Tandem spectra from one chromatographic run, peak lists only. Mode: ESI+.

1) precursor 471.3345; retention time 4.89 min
171.1361 (100), 172.1385 (11), 453.3009 (11), 469.2068 (4), 454.3042 (4), 471.3293 (4), 133.0835 (3), 89.0581 (3), 409.1792 (2), 147.1138 (2)

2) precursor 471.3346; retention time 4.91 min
171.1362 (100), 453.3056 (17), 172.1406 (9), 133.0840 (5), 471.3319 (4), 469.2018 (3), 454.3078 (3), 89.0584 (3), 177.1086 (2)

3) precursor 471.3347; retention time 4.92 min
171.1364 (100), 453.3063 (17), 172.1378 (9), 454.3108 (5), 89.0570 (5), 133.0858 (3), 471.3288 (2), 177.1105 (2)

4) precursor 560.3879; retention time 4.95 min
171.1364 (100), 558.3846 (38), 541.3558 (20), 172.1386 (8), 542.3621 (7), 89.0586 (6), 133.0844 (5), 560.3910 (3), 303.2136 (2)

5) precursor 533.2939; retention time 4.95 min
533.2964 (100), 217.1595 (5), 89.0629 (4), 363.1587 (4), 530.3674 (4), 489.0998 (4), 521.3064 (4), 173.1472 (3), 175.1253 (3), 319.1526 (3), 338.1167 (3), 407.1905 (3), 399.2414 (3), 171.1411 (3), 172.1446 (3), 173.1272 (3), 329.1746 (3), 401.2097 (3), 531.3109 (3), 515.1987 (2), 205.1241 (2), 391.1065 (2), 476.2925 (2), 487.0885 (2), 345.1321 (2), 360.8687 (2), 470.2564 (2), 513.0665 (2)

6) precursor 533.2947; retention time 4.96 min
533.2932 (100), 171.1399 (6), 397.2248 (4), 162.0593 (4), 221.1294 (4), 387.2359 (4), 120.0803 (4), 441.3177 (4), 151.0137 (3), 429.2783 (3), 213.1588 (3), 133.0800 (3), 530.3701 (3), 371.2319 (3), 489.0347 (3), 494.2183 (3), 204.1064 (3), 335.2770 (3), 467.0757 (3), 516.2808 (3), 337.7956 (3), 355.2303 (3), 88.0381 (3), 287.1476 (3), 314.1197 (3), 530.1868 (3), 430.1860 (2), 490.2668 (2)

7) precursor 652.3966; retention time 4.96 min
652.3955 (100), 172.1390 (6), 507.2800 (4), 650.4288 (3), 580.4984 (3), 502.1575 (2), 595.2825 (2), 650.2747 (2), 363.2101 (2), 650.4708 (2), 333.1902 (2), 357.2404 (2), 609.9285 (2), 133.8416 (2), 426.2277 (2), 553.7765 (2), 343.1292 (2), 597.1804 (2), 243.1282 (2), 329.0772 (2), 485.6968 (2), 350.1436 (2), 527.9694 (2), 502.3595 (2), 357.1432 (2), 380.2459 (2), 526.6476 (2)

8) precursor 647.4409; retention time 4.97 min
171.1368 (100), 647.4345 (12), 133.0846 (11), 629.4120 (10), 630.4097 (5), 89.0582 (5), 172.1381 (4), 177.1094 (3), 326.1742 (2), 127.1118 (2)

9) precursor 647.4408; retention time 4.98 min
171.1372 (100), 647.4400 (18), 629.4114 (15), 89.0584 (10), 172.1390 (7), 133.0833 (7), 215.1660 (3), 630.4149 (3), 177.1133 (3), 221.1369 (2)

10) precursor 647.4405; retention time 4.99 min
171.1362 (100), 647.4445 (15), 629.4105 (14), 133.0825 (6), 89.0589 (6), 172.1408 (5), 630.4109 (4), 177.1105 (4), 507.2743 (3), 215.1592 (3)

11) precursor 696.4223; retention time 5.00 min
696.4235 (100), 551.3076 (4), 171.1374 (4), 552.3076 (3), 232.1177 (2), 641.1494 (2), 692.9185 (2), 354.2681 (2), 358.1669 (2), 411.0881 (2), 171.1010 (2), 373.1365 (2), 428.8275 (2), 155.0792 (2)

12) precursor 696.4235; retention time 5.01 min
696.4201 (100), 693.4559 (3), 694.3757 (3), 551.3051 (2), 552.3351 (2), 552.2997 (2), 459.2488 (2), 694.2336 (2), 343.1360 (2), 679.4283 (2), 676.2757 (2), 538.2791 (1), 694.6740 (1)

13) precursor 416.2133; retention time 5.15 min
119.0838 (100), 135.0786 (19), 416.2195 (13), 120.0853 (6), 147.0663 (6), 161.1319 (5), 107.0842 (5), 136.0573 (4), 105.0704 (4), 391.1429 (4), 169.0405 (4), 337.1255 (4), 373.1310 (4), 129.0439 (4), 119.0615 (4), 409.1538 (4), 116.0558 (3), 411.1678 (3), 274.0151 (3), 85.0266 (3), 131.0856 (3), 193.1204 (3), 121.0984 (3), 399.2331 (3), 117.0386 (3), 203.0750 (3), 254.1936 (3), 277.0044 (3)

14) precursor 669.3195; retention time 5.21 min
357.1444 (100), 358.1472 (44), 335.1576 (11), 666.3860 (11), 83.0614 (10), 375.1567 (9), 525.1434 (8), 329.1759 (8), 521.2463 (8), 391.1819 (7), 220.0831 (7), 217.1984 (7), 295.1817 (7), 527.1939 (7), 97.0602 (7), 339.1605 (7), 341.1929 (7), 343.1318 (7), 411.1371 (7), 428.2712 (6), 359.1503 (6), 379.2455 (6), 462.2093 (6), 133.0977 (6), 226.9883 (6), 355.1606 (6), 613.9993 (6), 213.1434 (6)

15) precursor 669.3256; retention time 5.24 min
357.1474 (100), 358.1451 (24), 571.3498 (21), 667.3020 (12), 489.3359 (11), 155.0127 (9), 377.1510 (8), 641.0107 (8), 357.2864 (8), 323.2637 (8), 405.0368 (8), 148.0692 (7), 355.9851 (7), 369.2013 (7), 461.2807 (7), 277.2244 (7), 511.2201 (7), 187.1121 (7), 359.1548 (7), 336.1653 (6), 360.1571 (6), 509.7662 (6), 252.1061 (6), 622.0333 (6), 647.9965 (6), 299.2386 (6), 340.2996 (6), 357.8506 (6)

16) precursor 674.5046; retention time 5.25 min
674.5118 (100), 357.1442 (56), 343.1302 (44), 117.0894 (33), 175.1317 (26), 603.8126 (19), 429.1146 (18), 130.0780 (17), 486.2404 (17), 198.0194 (17), 359.1653 (16), 337.1104 (15), 490.3353 (15), 401.2354 (15), 171.0660 (14), 453.2432 (14), 657.4836 (14), 161.1148 (14), 426.3079 (14), 337.1584 (13), 435.2357 (13), 514.3301 (13), 516.7100 (13), 91.0523 (12), 640.4382 (12), 255.1670 (12), 129.9731 (11), 185.1342 (11)

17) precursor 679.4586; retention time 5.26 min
679.4593 (100), 677.4401 (3), 371.1517 (3), 357.1385 (2), 343.1282 (2), 676.5203 (2), 336.1728 (2), 119.0918 (2), 538.7943 (2), 669.6118 (1), 458.2514 (1), 369.1320 (1), 381.2349 (1), 601.3744 (1), 314.8678 (1), 422.8886 (1), 675.5112 (1), 111.0780 (1), 300.2200 (1), 399.2510 (1), 217.1427 (1), 246.9089 (1), 601.2163 (1), 151.0729 (1), 424.0166 (1), 660.7003 (1), 129.1022 (1), 280.1131 (1)

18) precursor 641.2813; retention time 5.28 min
641.2852 (100), 199.1479 (62), 639.2862 (42), 579.2802 (40), 519.2545 (23), 401.1885 (21), 581.2510 (20), 521.2325 (16), 157.1051 (15), 580.2770 (15), 121.1022 (15), 639.3948 (14), 159.1012 (13), 520.2618 (13), 259.1833 (12), 131.0897 (11), 612.3559 (11), 134.1018 (10), 351.1417 (10), 582.2982 (10), 190.1057 (10), 330.8577 (10), 522.2545 (10), 200.1483 (9), 401.2280 (9), 416.1251 (9), 257.1971 (9), 316.8877 (9)

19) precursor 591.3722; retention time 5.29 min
591.3707 (100), 369.1514 (13), 215.2622 (12), 545.3689 (12), 243.1626 (10), 201.0520 (9), 265.0153 (8), 89.0556 (8), 533.2307 (8), 571.2681 (8), 528.2484 (7), 277.1761 (7), 437.2330 (7), 512.5862 (7), 535.3776 (7), 557.0573 (6), 219.1346 (6), 577.2983 (6), 431.2574 (6), 502.5453 (6), 413.2449 (5), 505.0584 (5), 249.1272 (5), 253.1586 (5), 234.1170 (5), 296.1624 (5), 558.0507 (5), 589.3529 (5)

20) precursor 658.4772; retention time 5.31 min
117.0898 (100), 407.2964 (23), 233.1692 (21), 176.1321 (17), 291.2177 (16), 175.1274 (15), 655.2714 (13), 357.1432 (11), 115.0701 (11), 164.1100 (11), 656.2631 (10), 335.1690 (10), 274.2270 (9), 420.7688 (9), 173.1169 (9), 636.0108 (9), 135.0811 (8), 287.8556 (8), 149.0943 (8), 300.1544 (8), 349.2370 (8), 620.3570 (8), 274.1755 (8), 493.2751 (8), 347.1613 (7), 431.1171 (7), 599.3073 (7), 431.2418 (7)

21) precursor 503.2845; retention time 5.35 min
503.2841 (100), 457.2756 (20), 449.1844 (15), 459.1518 (15), 247.1799 (13), 425.1582 (11), 259.1945 (11), 118.0877 (11), 303.1703 (11), 129.0348 (10), 427.2526 (10), 264.1007 (10), 238.1903 (9), 438.1495 (9), 169.1324 (9), 493.2017 (9), 367.1036 (9), 426.2916 (9), 242.1927 (8), 348.1787 (8), 231.1340 (8), 399.0465 (8), 402.0162 (8), 408.2272 (8), 163.1072 (8), 190.0393 (8), 301.1587 (8), 458.1466 (8)

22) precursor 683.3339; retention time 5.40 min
357.1460 (100), 371.1632 (51), 681.3210 (11), 681.0673 (10), 358.1543 (8), 679.4809 (8), 681.4571 (7), 179.1403 (7), 335.1701 (7), 101.0583 (6), 551.2877 (6), 375.1628 (6), 375.1906 (6), 336.1600 (6), 337.0356 (6), 359.1401 (6), 373.1598 (6), 560.7828 (6), 167.0283 (5), 275.1879 (5), 680.4551 (5), 383.1841 (5), 529.3073 (5), 683.3380 (5), 247.2021 (4), 255.1542 (4), 357.0588 (4), 415.0858 (4)

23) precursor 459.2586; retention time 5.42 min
412.1972 (100), 457.2862 (100), 389.1842 (91), 299.0134 (85), 271.1989 (76), 409.1429 (74), 208.1031 (72), 200.1108 (70), 279.1891 (67), 209.1314 (63), 205.1960 (59), 390.1615 (57), 323.2588 (50), 440.3055 (48), 192.0234 (46), 365.1397 (46), 138.0595 (43), 422.1106 (43), 95.0832 (39), 385.2228 (39), 389.1009 (39), 435.1485 (39), 248.9688 (37), 383.1827 (37), 457.2542 (35)

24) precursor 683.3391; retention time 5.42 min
371.1613 (100), 357.1502 (73), 372.1656 (20), 391.1624 (19), 358.1503 (13), 622.2935 (12), 149.1237 (12), 337.1145 (12), 335.1637 (11), 623.3053 (11), 373.1555 (9), 681.4445 (9), 298.9662 (9), 449.8149 (9), 133.0965 (8), 373.1147 (8), 544.2686 (8), 621.3640 (8), 681.3375 (8), 159.1116 (8), 357.7266 (8), 359.1505 (8), 298.1813 (7), 357.2441 (7), 371.0608 (7), 389.1779 (7), 501.2339 (7), 531.8682 (7)

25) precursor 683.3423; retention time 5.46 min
357.1443 (100), 371.1646 (48), 372.1677 (31), 359.1564 (20), 683.3331 (15), 358.1506 (14), 383.2173 (14), 561.2684 (12), 393.1955 (10), 272.1731 (10), 681.2916 (10), 219.0742 (9), 269.2307 (9), 571.9271 (8), 622.2819 (8), 171.1057 (8), 671.4001 (8), 253.1980 (8), 295.1917 (8), 607.3038 (8), 185.1165 (7), 383.1632 (7), 285.1738 (7), 362.1504 (7), 367.2195 (7), 420.2471 (7), 269.2042 (6), 353.1520 (6)

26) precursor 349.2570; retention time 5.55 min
199.1668 (100), 151.1437 (33), 271.1861 (32), 95.0857 (18), 200.1698 (15), 211.1669 (13), 272.1890 (8), 152.1461 (8), 218.0560 (6), 226.2560 (5), 291.1906 (5), 347.2385 (5), 313.2124 (5), 241.9948 (5), 289.1774 (5), 109.1009 (4), 137.0420 (4), 199.1298 (4), 290.9057 (4), 240.9825 (4), 198.8567 (3), 81.0670 (3), 149.1283 (3), 272.2944 (3)

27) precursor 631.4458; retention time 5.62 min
199.1676 (100), 200.1712 (15), 631.4487 (13), 613.4155 (8), 133.0872 (4), 177.1120 (3), 221.1321 (3), 89.0589 (3)

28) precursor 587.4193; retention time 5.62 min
199.1677 (100), 569.3897 (15), 587.4186 (12), 200.1699 (11), 570.3905 (4), 133.0824 (4), 584.2717 (4), 89.0572 (3), 177.1081 (3), 145.0999 (2), 201.1675 (2), 419.2208 (2)

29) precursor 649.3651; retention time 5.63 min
587.3022 (100), 526.2195 (90), 528.2924 (84), 591.3695 (79), 527.2891 (69), 646.4222 (69), 257.1132 (64), 327.2130 (60), 347.2288 (57), 647.4047 (57), 647.2391 (55), 603.4135 (54), 592.3746 (52), 194.1941 (51), 229.0486 (48), 314.2626 (48), 461.2747 (46), 117.0913 (45), 171.1094 (45), 227.1777 (45), 607.8445 (45), 194.0298 (43), 239.0314 (43), 406.7185 (43), 272.1137 (42), 467.2556 (42), 586.3574 (42), 628.0317 (42)

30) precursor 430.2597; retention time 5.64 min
199.1699 (100), 275.1104 (84), 98.9818 (57), 231.0881 (51), 428.2730 (45), 81.0679 (33), 177.1310 (32), 251.2036 (32), 80.9485 (30), 387.1727 (29), 126.0440 (25), 133.0996 (25), 235.2076 (25), 95.0137 (24), 105.0689 (23), 403.1983 (23), 371.1631 (22), 249.1855 (21), 109.0993 (20), 229.1218 (20), 276.1191 (20), 309.2052 (20), 371.2462 (20), 175.1480 (19), 228.1062 (19), 372.1708 (19), 426.2160 (19), 404.2113 (18)

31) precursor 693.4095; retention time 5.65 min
693.4029 (100), 371.1684 (31), 349.1792 (29), 635.4031 (17), 691.4656 (17), 379.1866 (13), 665.0494 (13), 96.9141 (12), 150.1380 (12), 219.1486 (12), 350.1725 (9), 395.2243 (9), 400.1753 (9), 690.3740 (9), 176.1109 (9), 200.1701 (8), 651.1582 (8), 223.0699 (8), 282.9037 (8), 386.2133 (8), 244.1910 (7), 345.2211 (7), 360.2529 (7), 586.1027 (7), 636.3781 (7), 517.3739 (7), 367.2027 (7), 443.2751 (7)

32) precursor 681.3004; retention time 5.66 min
679.4248 (100), 681.3046 (30), 441.2186 (5), 679.3551 (5), 381.1992 (4), 621.2861 (4), 678.4265 (4), 467.3593 (4), 237.1349 (3), 380.2310 (3), 87.0455 (3), 217.1472 (3), 678.3871 (3), 481.2128 (3), 677.3187 (2), 86.0927 (2), 95.0843 (2), 171.0099 (2), 265.1559 (2), 493.7513 (2), 371.2415 (2), 451.3115 (2), 600.4730 (2)

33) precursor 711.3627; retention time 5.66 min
371.1636 (100), 385.1812 (56), 372.1653 (18), 711.3547 (17), 171.1370 (15), 296.1964 (13), 595.3406 (13), 349.1793 (12), 133.0854 (11), 199.1663 (11), 135.0784 (10), 657.7841 (10), 386.1815 (9), 334.2086 (8), 178.0589 (8), 387.1396 (8), 709.3627 (8), 157.0847 (8), 352.1962 (8), 587.3981 (8), 127.0333 (8), 533.3400 (8), 365.2040 (7), 449.2316 (7), 367.2719 (7), 387.1843 (7), 589.3954 (7), 599.5891 (7)

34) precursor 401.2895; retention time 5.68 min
401.2870 (100), 363.1912 (14), 337.2302 (14), 287.9376 (10), 192.9903 (9), 397.9307 (9), 136.1232 (8), 171.1188 (8), 207.0014 (7), 223.9351 (7), 80.9443 (6), 354.2105 (6), 205.1976 (6), 137.0927 (6), 399.2379 (6)

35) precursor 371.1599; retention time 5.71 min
371.1605 (100), 346.2081 (10), 250.1928 (6), 105.0649 (6), 171.0021 (5), 356.6591 (5), 93.0690 (5), 353.8457 (5), 264.0419 (5), 360.0170 (5), 196.0178 (5), 83.0834 (4), 327.1985 (4), 92.0561 (3), 209.9443 (3), 369.2899 (3)

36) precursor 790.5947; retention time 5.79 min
790.5938 (100), 693.4602 (30), 371.1559 (22), 337.0859 (20), 439.2625 (19), 131.0670 (17), 173.1227 (17), 179.0486 (17), 700.1602 (17), 695.4796 (16), 307.0912 (15), 773.5654 (15), 511.6804 (14), 493.2687 (14), 751.8334 (14), 760.1140 (14), 112.0698 (13), 247.1507 (13), 277.1749 (13), 351.9974 (13), 397.1270 (13), 427.2133 (13), 433.1602 (13), 441.2541 (13), 97.0612 (12), 305.1950 (12), 787.4957 (12), 197.1275 (12)

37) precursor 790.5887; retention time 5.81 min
790.5787 (100), 590.5087 (24), 371.1813 (24), 349.6987 (23), 333.1857 (21), 185.0981 (21), 626.8432 (21), 675.4567 (21), 109.1007 (19), 359.0364 (19), 349.2621 (18), 786.5393 (17), 339.2039 (17), 439.2116 (17), 700.9490 (17), 768.3077 (17), 131.0715 (16), 175.1287 (16), 189.0650 (16), 594.3162 (15), 628.3584 (15), 789.0581 (15), 155.0862 (15), 184.0696 (15), 452.2725 (15), 729.9319 (15), 737.3541 (15), 265.1640 (14)

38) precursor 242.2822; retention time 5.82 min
242.2831 (100), 183.1747 (18), 85.1006 (11), 171.9936 (9), 207.1718 (8), 130.1094 (6)

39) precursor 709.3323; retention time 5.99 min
649.3231 (100), 529.2758 (92), 589.2849 (45), 469.2458 (44), 147.1166 (37), 145.1060 (36), 209.0742 (36), 183.1219 (35), 261.2288 (34), 135.1108 (31), 304.9720 (31), 133.0815 (29), 698.4050 (29), 131.0864 (28), 177.1175 (28), 364.2860 (28), 369.4175 (27), 481.2569 (27), 132.0862 (25), 253.1455 (25), 415.1773 (25), 443.2552 (25), 133.0980 (24), 257.1429 (24), 411.1992 (24), 670.3754 (24), 707.4531 (24), 113.1292 (23)

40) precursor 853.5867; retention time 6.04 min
853.5914 (100), 205.9957 (7), 142.9720 (7), 773.4495 (6), 849.5881 (6), 851.4036 (6), 612.2177 (6), 776.3133 (6), 745.3472 (6), 849.4568 (6), 733.3301 (6), 395.3150 (5), 673.3245 (5), 793.3632 (5), 80.0585 (5), 153.0660 (5), 182.1229 (5), 385.1802 (5), 495.2869 (5), 806.9556 (5), 851.5550 (5), 815.1441 (5), 283.1995 (5), 397.3248 (5), 626.0249 (5), 676.3660 (5), 733.9993 (5), 460.8036 (5)

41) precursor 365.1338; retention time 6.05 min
365.1354 (100), 85.1032 (9), 199.1723 (8), 317.1968 (7), 128.0636 (7), 237.1411 (6), 87.0531 (5), 363.2537 (5), 205.0914 (4)

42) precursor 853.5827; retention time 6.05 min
853.5913 (100), 385.1779 (7), 793.3511 (6), 170.8654 (5), 386.1830 (5), 270.1911 (4), 734.4758 (4), 185.1306 (4), 247.1601 (4), 433.2288 (4), 161.1230 (4), 495.2644 (4), 774.3729 (4), 373.2156 (3), 795.4650 (3), 116.0353 (3), 411.2502 (3), 133.0668 (3), 172.1224 (3), 527.2751 (3), 556.2857 (3), 673.3005 (3), 848.1960 (3), 215.1078 (3), 553.2682 (3), 169.1005 (3), 175.1284 (3), 552.6148 (3)

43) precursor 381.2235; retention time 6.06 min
381.2209 (100), 321.1966 (19), 341.2088 (13), 178.0597 (8), 267.1104 (8), 259.1992 (7), 119.0830 (7), 261.1826 (7), 342.2214 (7), 268.1133 (6), 305.2515 (6), 321.1539 (6), 339.1693 (6), 322.1465 (5), 185.0295 (5), 167.0493 (5), 228.1689 (5), 360.2310 (5), 379.1736 (5), 97.0627 (4)

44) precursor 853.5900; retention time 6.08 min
853.5865 (100), 311.3004 (6), 115.0742 (5), 399.3541 (5), 733.3320 (5), 849.5373 (4), 285.1498 (4), 307.2636 (4), 849.6108 (4), 850.5672 (4), 234.1471 (4), 327.2256 (4), 155.0864 (3), 335.2589 (3), 360.1512 (3), 670.3602 (3), 145.1023 (3), 243.2063 (3), 321.1964 (3), 497.2681 (3), 694.2969 (3), 719.3690 (3), 117.0930 (3), 286.0740 (3), 651.3764 (3), 775.3019 (3), 274.1680 (3), 627.7936 (3)

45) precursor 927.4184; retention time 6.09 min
927.4209 (100), 925.4532 (31), 211.1454 (12), 865.4317 (11), 117.0681 (10), 923.5582 (10), 924.4280 (10), 131.0931 (9), 279.1694 (8), 924.0630 (8), 686.3662 (8), 306.2294 (8), 95.0490 (7), 143.0849 (7), 165.1318 (7), 525.2897 (7), 627.3204 (7), 747.3799 (7), 923.4697 (7), 654.0421 (7), 747.8118 (7), 804.4406 (7), 133.0738 (7), 867.3329 (7), 146.1030 (6), 293.2112 (6), 866.4216 (6), 287.1783 (6)

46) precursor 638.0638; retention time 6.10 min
133.0845 (100), 89.0584 (57), 636.4067 (40), 638.0609 (40), 247.2047 (28), 635.3409 (28), 632.0470 (27), 636.0729 (27), 199.1278 (25), 333.2173 (23), 451.2269 (21), 632.3895 (20), 279.8209 (19), 232.1368 (19), 177.1102 (19), 291.2240 (19), 166.0900 (17), 276.1498 (16), 85.0993 (16), 630.7327 (16), 355.7239 (14), 298.1680 (13), 315.1847 (12), 631.3964 (12), 309.1790 (11), 117.0889 (11), 188.1056 (11), 254.1496 (11)

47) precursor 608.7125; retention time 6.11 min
133.0851 (100), 89.0581 (66), 177.1091 (48), 607.0563 (32), 87.0435 (32), 549.3051 (25), 161.1200 (24), 221.1330 (23), 309.1933 (21), 602.7083 (21), 333.2093 (18), 102.0668 (18), 604.3257 (17), 332.8689 (16), 188.0958 (15), 429.2321 (14), 135.0962 (14), 544.8630 (14), 144.0777 (13), 155.0959 (13), 247.2040 (13), 318.2067 (13), 276.1594 (13), 394.7221 (13), 551.2914 (12), 437.2404 (12), 517.4456 (12), 311.6895 (11)

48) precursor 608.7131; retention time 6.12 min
608.7115 (100), 89.0591 (97), 133.0845 (92), 177.1092 (65), 166.0911 (52), 603.3621 (49), 291.2294 (47), 210.1145 (37), 221.1348 (34), 232.1290 (32), 311.2011 (30), 144.0740 (30), 601.3840 (28), 247.2052 (27), 85.0996 (26), 155.0969 (26), 243.1547 (26), 607.0536 (26), 603.0266 (25), 248.2043 (22), 124.0826 (20), 602.6938 (19), 606.7242 (19), 489.2783 (18), 283.1726 (17), 569.3036 (16), 254.1407 (16), 87.0407 (15)

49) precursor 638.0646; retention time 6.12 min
638.0596 (100), 133.0868 (96), 89.0570 (92), 177.1103 (60), 636.4037 (43), 636.0702 (41), 291.2308 (40), 495.2551 (31), 333.7205 (25), 243.1540 (22), 630.3996 (20), 125.0804 (19), 131.0684 (19), 335.2557 (19), 632.7197 (18), 287.1491 (17), 144.0753 (17), 635.7062 (15), 85.1001 (15), 635.3610 (15), 251.2628 (14), 333.1880 (14), 333.2231 (14), 221.1300 (13), 632.3747 (13), 188.0997 (13), 407.2015 (13), 445.8074 (12)

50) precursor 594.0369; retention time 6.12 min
133.0843 (100), 89.0581 (76), 247.2055 (43), 85.1016 (37), 311.2046 (36), 177.1135 (33), 144.0775 (32), 594.0394 (28), 495.2528 (28), 254.1418 (25), 333.2186 (23), 408.2298 (23), 232.1280 (21), 188.1056 (21), 451.2378 (19), 227.2056 (18), 221.1400 (18), 124.0852 (17), 87.0426 (16), 146.0931 (15), 149.0974 (15), 165.0904 (15), 586.7038 (15), 592.0359 (15), 121.0615 (15), 90.0620 (15), 407.2019 (14), 291.2229 (14)

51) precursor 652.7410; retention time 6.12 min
133.0847 (100), 89.0578 (99), 650.7477 (78), 652.7316 (55), 291.2274 (48), 645.4188 (40), 407.2018 (38), 144.0772 (32), 121.0620 (32), 646.7209 (30), 451.2305 (25), 85.1004 (23), 124.0801 (23), 647.0583 (22), 209.1174 (22), 210.1165 (21), 645.7485 (19), 651.0746 (19), 397.2496 (18), 363.1737 (18), 127.1460 (18), 166.0871 (17), 452.2350 (17), 131.0718 (17), 199.1253 (17), 271.2044 (17), 355.7397 (17), 147.0798 (16)

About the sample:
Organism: Homo sapiens
MS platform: maXis
Study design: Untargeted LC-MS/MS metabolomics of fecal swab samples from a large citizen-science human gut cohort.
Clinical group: healthy
Material: feces
Extract: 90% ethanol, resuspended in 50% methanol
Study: AmericanGut3K dataset
Tags: Fecal
MassIVE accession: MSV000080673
